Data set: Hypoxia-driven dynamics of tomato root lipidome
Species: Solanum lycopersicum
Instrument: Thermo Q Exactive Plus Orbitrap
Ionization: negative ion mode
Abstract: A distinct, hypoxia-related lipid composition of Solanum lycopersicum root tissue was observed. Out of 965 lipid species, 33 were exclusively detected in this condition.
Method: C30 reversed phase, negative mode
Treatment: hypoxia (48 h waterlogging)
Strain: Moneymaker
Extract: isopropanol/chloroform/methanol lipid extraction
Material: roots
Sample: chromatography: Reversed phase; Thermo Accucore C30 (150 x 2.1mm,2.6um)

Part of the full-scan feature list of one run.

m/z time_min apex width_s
152.9948 31.78 5.8e4 34
154.0136 31.81 9.0e4 6
261.1344 31.84 6.5e4 216
195.0850 31.95 5.7e4 259
112.9460 31.97 2.2e5 18
112.9801 32.00 2.8e5 24
205.8392 32.05 2.1e5 420
227.9815 32.05 1.8e5 611
176.9124 32.08 5.4e4 45
146.0237 32.08 5.2e4 230
112.9809 32.14 2.7e5 21
483.1957 32.14 8.0e4 266
113.0231 32.22 3.2e5 21
113.0242 32.27 1.7e5 15
112.9448 32.30 2.6e5 13
112.9977 32.30 8.7e4 47
158.8920 32.32 8.2e4 8
127.0388 32.35 1.2e5 743
408.1723 32.35 6.1e4 261
114.9885 32.38 2.0e5 76
112.9804 32.49 3.0e5 62
154.0135 32.51 7.9e4 8
168.0293 32.51 7.2e4 19
118.9352 32.51 5.0e4 141
656.3387 32.62 5.3e4 83
158.8921 32.68 9.9e4 55
124.9901 32.70 1.4e5 636
113.0227 32.73 3.3e5 8
209.8333 32.73 7.5e4 318
228.9825 32.73 5.3e4 15
128.9583 32.76 1.9e5 494
190.9998 32.76 6.3e4 162
112.9975 32.81 1.0e5 18
555.4981 32.84 6.9e4 441
125.0959 32.84 5.1e4 52
345.9092 32.95 4.9e4 89
527.8739 32.97 6.7e4 37
211.8457 33.00 5.4e4 149
138.0185 33.03 4.8e5 180
112.9803 33.03 2.9e5 42
